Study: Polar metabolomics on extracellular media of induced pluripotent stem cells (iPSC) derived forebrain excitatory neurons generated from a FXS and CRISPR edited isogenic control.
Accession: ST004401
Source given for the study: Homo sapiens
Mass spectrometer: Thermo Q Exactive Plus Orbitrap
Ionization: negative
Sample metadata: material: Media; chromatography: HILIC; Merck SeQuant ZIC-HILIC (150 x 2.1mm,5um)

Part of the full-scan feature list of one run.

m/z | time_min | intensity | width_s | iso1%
231.060 | 8.84 | 2.0e6 | 13 | 7
151.062 | 8.84 | 6.4e5 | 12 | -
192.051 | 8.93 | 1.4e6 | 81 | -
112.039 | 8.98 | 5.0e5 | 16 | -
136.042 | 8.98 | 3.9e5 | 6 | -
94.979 | 9.01 | 2.4e6 | 57 | -
132.029 | 9.01 | 5.4e5 | 13 | -
126.935 | 9.10 | 3.6e5 | 22 | -
136.051 | 9.18 | 4.6e5 | 12 | -
294.083 | 9.21 | 1.5e6 | 13 | 11
87.007 | 9.22 | 3.6e5 | 19 | -
172.957 | 9.27 | 3.4e5 | 29 | -
112.039 | 9.30 | 1.4e6 | 17 | 7
130.086 | 9.35 | 5.7e6 | 93 | -
76.969 | 9.35 | 5.3e5 | 10 | -
106.040 | 9.37 | 5.1e6 | 23 | -
132.056 | 9.37 | 1.5e6 | 10 | -
122.035 | 9.37 | 7.0e5 | 20 | -
136.051 | 9.37 | 5.4e5 | 7 | -
392.132 | 9.42 | 2.0e6 | 12 | 16
103.002 | 9.42 | 3.6e5 | 9 | -
107.035 | 9.44 | 3.6e6 | 17 | -
120.056 | 9.44 | 5.7e5 | 22 | 7
130.040 | 9.44 | 5.6e5 | 15 | -
85.028 | 9.47 | 3.5e5 | 10 | -
101.023 | 9.49 | 6.8e5 | 4 | -
131.034 | 9.56 | 2.2e6 | 9 | -
80.964 | 9.56 | 3.9e5 | 22 | -
193.025 | 9.56 | 3.5e5 | 10 | -
72.992 | 9.59 | 6.7e5 | 9 | -
409.060 | 9.61 | 3.3e6 | 29 | -
85.028 | 9.61 | 7.9e5 | 6 | -
603.091 | 9.61 | 6.1e5 | 23 | -
93.033 | 9.61 | 4.9e5 | 13 | -
133.013 | 9.64 | 9.5e5 | 13 | -
130.040 | 9.64 | 4.3e5 | 10 | -
387.079 | 9.66 | 1.7e6 | 21 | -
101.023 | 9.66 | 1.2e6 | 12 | -
193.035 | 9.68 | 6.6e7 | 25 | 7
113.023 | 9.68 | 4.9e6 | 25 | 6
175.024 | 9.68 | 2.4e6 | 25 | 7
103.002 | 9.68 | 1.3e6 | 14 | -
89.023 | 9.68 | 1.2e6 | 33 | 4
394.068 | 9.68 | 8.9e5 | 19 | -
157.013 | 9.68 | 5.8e5 | 25 | 8
395.064 | 9.71 | 3.5e6 | 19 | 13
131.034 | 9.71 | 2.8e6 | 19 | -
163.024 | 9.71 | 6.6e5 | 25 | -
294.083 | 9.71 | 2.9e6 | 13 | 11
250.093 | 9.73 | 1.0e6 | 11 | 9
83.024 | 9.73 | 9.4e5 | 7 | -
410.064 | 9.73 | 4.8e5 | 27 | 25
71.013 | 9.73 | 4.5e5 | 7 | -
625.086 | 9.73 | 3.9e5 | 23 | 21
126.935 | 9.73 | 3.5e5 | 64 | -
132.056 | 9.76 | 1.4e6 | 14 | -
85.028 | 9.76 | 8.2e5 | 14 | 6
133.013 | 9.80 | 1.1e6 | 16 | -
91.029 | 9.80 | 7.8e5 | 17 | -
122.035 | 9.80 | 7.4e5 | 20 | 6
92.024 | 9.80 | 5.5e5 | 26 | -
105.045 | 9.80 | 5.2e5 | 22 | -
82.029 | 9.80 | 4.3e5 | 29 | -
107.035 | 9.83 | 3.3e6 | 29 | 6
118.040 | 9.83 | 6.8e5 | 27 | -
121.051 | 9.83 | 6.2e5 | 23 | -
136.051 | 9.83 | 5.1e5 | 20 | -
83.024 | 9.85 | 6.8e5 | 32 | -
130.040 | 9.85 | 6.0e5 | 23 | -
90.008 | 9.85 | 4.8e5 | 42 | -
114.055 | 9.88 | 1.4e6 | 30 | -
179.055 | 9.95 | 1.2e6 | 17 | 6
134.046 | 9.97 | 3.4e5 | 7 | -
94.979 | 10.00 | 2.1e6 | 51 | -
78.958 | 10.12 | 3.5e5 | 10 | -
154.061 | 10.14 | 2.5e6 | 35 | 7
118.050 | 10.14 | 3.4e5 | 39 | -
263.125 | 10.21 | 2.0e6 | 13 | 10
335.158 | 10.21 | 4.7e5 | 12 | 13
307.152 | 10.24 | 6.8e5 | 12 | 13
280.068 | 10.29 | 4.7e5 | 11 | 11
114.055 | 10.31 | 1.2e6 | 9 | -
132.056 | 10.31 | 8.6e5 | 14 | -
281.108 | 10.36 | 5.9e5 | 33 | 16
96.968 | 10.38 | 6.6e5 | 38 | -
76.969 | 10.38 | 4.8e5 | 9 | -
263.098 | 10.41 | 4.8e5 | 25 | -
166.053 | 10.41 | 3.8e5 | 129 | -
78.958 | 10.43 | 4.0e5 | 25 | -
440.133 | 10.53 | 3.5e5 | 13 | 20
132.056 | 10.55 | 8.5e5 | 6 | -
131.035 | 10.55 | 5.6e5 | 13 | -
154.061 | 10.60 | 1.1e6 | 19 | -
76.969 | 10.60 | 4.2e5 | 16 | -
94.979 | 10.63 | 1.9e6 | 86 | -
130.086 | 10.67 | 3.7e6 | 16 | -
132.056 | 10.72 | 1.0e6 | 10 | -
118.040 | 10.72 | 5.0e5 | 10 | -
136.051 | 10.72 | 4.5e5 | 6 | -
76.969 | 10.87 | 3.9e5 | 12 | -
